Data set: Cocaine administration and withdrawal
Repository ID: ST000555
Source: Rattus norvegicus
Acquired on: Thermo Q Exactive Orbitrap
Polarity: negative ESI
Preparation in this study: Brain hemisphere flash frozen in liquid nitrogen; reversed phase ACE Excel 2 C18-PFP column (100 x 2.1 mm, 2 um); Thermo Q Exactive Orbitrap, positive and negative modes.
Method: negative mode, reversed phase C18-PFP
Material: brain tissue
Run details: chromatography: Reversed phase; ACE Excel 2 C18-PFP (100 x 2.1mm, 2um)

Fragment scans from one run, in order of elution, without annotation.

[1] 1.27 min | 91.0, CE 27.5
Product m/z I
59.0        77
70.9        86
89.0        35
90.9        999

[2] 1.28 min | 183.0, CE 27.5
Product m/z I
139.1       26
164.9       999

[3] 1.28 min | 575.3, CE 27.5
Product m/z I
220.9       177
230.2       15
257.3       54
272.1       90
301.2       61
322.5       62
332.1       60
359.0       98
360.1       29
383.3       37
400.9       30
413.2       18
425.9       127
434.3       27
459.5       47
485.5       12
494.1       466
514.4       77
515.1       296
530.7       202
532.2       129
536.2       835
538.6       57
545.1       999
558.2       28
566.3       104

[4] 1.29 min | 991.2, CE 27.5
Product m/z I
442.9       55
503.0       251
504.1       164
545.2       104
546.3       91
574.9       46
575.9       65
604.9       201
606.0       156
647.1       52
665.1       921
666.1       881
707.2       137
708.3       165
749.0       262
750.0       360
766.8       160
768.0       177
827.1       702
828.0       999
869.2       54
870.4       92
911.1       238
912.2       592
929.2       72
930.1       137
971.1       137
972.1       263

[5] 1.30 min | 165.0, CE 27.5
Product m/z I
109.0       16
120.0       14
121.0       96
137.0       928
138.1       100
146.9       32
148.2       24
149.1       154
164.9       999

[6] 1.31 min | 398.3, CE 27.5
Product m/z I
162.0       13
175.1       45
176.1       17
218.0       999
219.1       104

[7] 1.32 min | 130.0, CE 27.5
Product m/z I
129.2       24
130.1       999

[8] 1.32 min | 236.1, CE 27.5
Product m/z I
192.0       999

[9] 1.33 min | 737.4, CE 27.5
Product m/z I
383.2       16
485.2       15
545.0       11
575.2       117
596.3       165
617.4       146
626.2       161
656.1       999
657.1       32
658.0       30
665.1       52
677.2       789
698.1       972
699.0       17
707.2       729
714.5       16
719.2       10
721.7       13

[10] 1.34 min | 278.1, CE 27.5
Product m/z I
100.9       62
116.0       122
158.0       60
161.0       107
188.0       999
200.0       38
205.9       17
218.1       121
230.1       438
259.5       18
260.1       100

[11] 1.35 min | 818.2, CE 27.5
Product m/z I
485.1       75
566.2       19
617.3       52
626.3       23
647.1       17
656.2       274
665.0       16
677.3       202
698.3       174
707.1       128
728.2       13
737.2       999
738.3       33
740.2       14
741.1       16
748.7       13
758.3       551
779.2       835
785.0       10
788.2       373
800.2       42

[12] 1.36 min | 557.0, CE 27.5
Product m/z I
188.0       135
218.1       10
230.1       47
260.0       10
278.0       999

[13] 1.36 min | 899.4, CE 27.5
Product m/z I
485.2       48
647.1       72
656.0       13
698.4       92
707.2       49
728.6       12
737.1       497
737.8       42
758.3       209
759.0       37
779.2       256
779.9       26
788.3       112
809.3       13
818.2       999
819.4       15
827.2       103
839.3       754
860.1       759
860.8       83
869.1       407
869.9       28

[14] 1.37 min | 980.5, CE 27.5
Product m/z I
485.2       21
502.8       21
545.2       10
647.3       38
665.3       19
728.2       62
737.5       57
779.2       104
779.8       20
788.2       69
809.3       29
818.3       491
827.0       36
839.2       178
839.9       54
860.3       371
861.0       13
869.3       156
881.7       10
899.4       999
900.3       40
920.4       401
921.0       108
929.1       11
941.2       585
941.8       94
950.2       114
950.9       92

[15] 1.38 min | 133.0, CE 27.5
Product m/z I
133.1       999

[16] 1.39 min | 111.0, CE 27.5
Product m/z I
111.0       999

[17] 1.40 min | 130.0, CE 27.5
Product m/z I
130.0       999

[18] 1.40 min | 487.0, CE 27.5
Product m/z I
200.1       39
243.0       999

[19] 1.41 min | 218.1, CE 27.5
Product m/z I
87.9        999
146.1       74

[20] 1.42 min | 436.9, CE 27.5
Product m/z I
218.0       999

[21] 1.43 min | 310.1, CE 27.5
Product m/z I
101.0       18
148.0       128
161.1       23
190.1       14
220.0       999
232.1       24
249.4       10
250.1       74
262.0       707
292.0       63

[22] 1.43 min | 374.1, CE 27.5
Product m/z I
107.8       16
125.0       999
126.0       44
134.0       44
144.1       18
154.0       21
176.0       42
187.9       465
189.0       45
248.1       132
248.9       24
272.9       43
331.2       76
332.2       14
355.2       38
356.1       14

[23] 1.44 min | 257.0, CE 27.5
Product m/z I
124.9       999

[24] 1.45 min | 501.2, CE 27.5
Product m/z I
213.0       17
283.1       21
322.1       11
335.2       12
347.1       12
378.2       11
379.2       29
391.3       37
397.1       21
403.3       13
409.3       45
410.2       11
421.1       107
422.2       22
427.2       33
428.2       14
435.2       21
439.2       132
440.3       46
447.2       21
453.2       33
457.3       12
465.2       258
466.2       61
471.2       185
472.2       40
483.2       999
484.3       226

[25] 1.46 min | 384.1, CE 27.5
Product m/z I
128.9       58
131.0       12
134.0       48
134.9       999
136.0       39
154.0       12
176.1       189
187.9       223
248.1       705
249.1       27
254.1       191
255.2       21
282.9       36
339.3       10
340.2       15
365.7       10

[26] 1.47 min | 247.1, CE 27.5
Product m/z I
117.9       999
127.9       534

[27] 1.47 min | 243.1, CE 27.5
Product m/z I
156.1       19
180.0       58
198.0       999
199.1       31
200.2       20
201.1       139
226.1       20

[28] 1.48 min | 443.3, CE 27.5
Product m/z I
270.2       13
272.1       16
282.1       67
283.2       13
284.2       29
296.3       19
311.2       11
314.2       53
326.1       844
327.2       164
339.2       89
340.1       92
341.2       15
355.2       124
356.4       52
357.2       271
358.2       61
381.2       474
382.2       124
383.2       70
384.2       15
397.2       14
399.2       670
400.4       257
401.2       999
402.2       247
425.1       268
426.2       65

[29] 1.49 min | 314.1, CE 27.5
Product m/z I
151.9       999

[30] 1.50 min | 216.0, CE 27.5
Product m/z I
79.9        167
80.9        120
95.9        17
136.0       999
137.1       105
172.1       14
197.1       41
216.0       137

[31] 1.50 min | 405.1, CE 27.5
Product m/z I
160.9       164
164.9       639
182.1       196
183.1       544
217.1       176
225.1       726
241.6       126
248.7       321
251.9       178
275.3       192
280.9       279
292.9       135
304.3       142
314.5       153
318.1       212
319.3       171
323.6       389
332.0       186
342.2       579
343.0       519
349.2       126
360.2       999
361.1       650
362.1       299
368.2       484
378.2       152
385.9       230
387.1       320

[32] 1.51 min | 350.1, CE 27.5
Product m/z I
127.9       192
145.0       112
145.9       19
155.0       139
179.1       26
197.1       125
212.9       25
215.1       14
220.9       20
222.1       25
231.0       50
234.2       14
240.1       507
241.2       30
249.2       17
266.2       81
267.0       14
272.0       724
273.1       30
284.1       999
285.0       69
288.1       19
306.0       284
307.0       18
313.9       13
316.2       66
331.1       31
332.1       39

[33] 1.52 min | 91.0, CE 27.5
Product m/z I
59.0        59
70.9        99
89.0        40
90.9        999

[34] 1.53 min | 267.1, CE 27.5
Product m/z I
135.1       999

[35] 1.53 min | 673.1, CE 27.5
Product m/z I
267.0       668
405.1       999

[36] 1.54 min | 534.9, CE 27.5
Product m/z I
267.2       999

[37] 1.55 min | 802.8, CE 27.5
Product m/z I
267.1       717
534.5       254
535.1       999

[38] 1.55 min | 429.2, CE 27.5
Product m/z I
134.9       999
136.0       47
384.1       11

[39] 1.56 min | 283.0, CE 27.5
Product m/z I
151.0       999
152.0       43

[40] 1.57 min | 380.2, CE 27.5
Product m/z I
142.9       12
146.0       34
178.9       16
200.1       20
218.1       12
263.1       48
290.1       44
291.2       11
308.1       999
309.2       124
362.1       229
363.3       31

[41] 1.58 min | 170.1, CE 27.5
Product m/z I
58.0        24
67.0        119
100.0       16
108.0       22
125.4       119
126.1       549
127.9       999
142.0       136
151.0       17
170.0       21

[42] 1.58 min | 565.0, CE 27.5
Product m/z I
282.1       999

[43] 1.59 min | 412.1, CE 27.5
Product m/z I
128.0       70
134.9       303
283.0       999
284.0       14

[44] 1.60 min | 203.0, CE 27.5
Product m/z I
96.9        39
121.0       32
123.0       469
123.9       32
159.9       25
173.0       999
173.9       56
203.0       69

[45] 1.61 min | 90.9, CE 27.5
Product m/z I
59.0        77
70.9        89
89.0        31
90.9        999

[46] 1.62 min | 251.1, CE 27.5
Product m/z I
121.0       26
135.0       999
136.0       69
161.0       48
205.9       13
233.1       23

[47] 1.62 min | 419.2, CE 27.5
Product m/z I
123.9       35
151.9       340
167.1       999
168.0       69
197.1       25
206.0       18
206.9       17
221.2       43
222.1       23
293.0       29
301.2       21
304.0       20
320.7       24
330.9       27
338.3       16
358.0       33
359.0       18
374.3       18
375.1       37
376.2       61
377.2       18
387.1       16
388.0       15
400.1       16
401.2       312
402.2       78
404.1       90
409.6       15

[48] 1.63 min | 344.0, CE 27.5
Product m/z I
190.0       351
206.1       13
234.0       54
258.1       28
282.1       195
285.2       27
299.1       32
300.1       999
302.1       52
303.2       12
325.3       16
326.0       81

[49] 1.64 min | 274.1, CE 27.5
Product m/z I
173.0       96
230.0       999
256.1       10

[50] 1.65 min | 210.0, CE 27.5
Product m/z I
192.1       999

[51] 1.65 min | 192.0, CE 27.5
Product m/z I
107.0       18
120.9       130
122.0       12
122.9       21
132.9       103
147.0       15
147.9       11
149.2       90
150.0       999
151.0       60
165.1       67
173.9       320
175.0       22
176.2       16
192.0       789
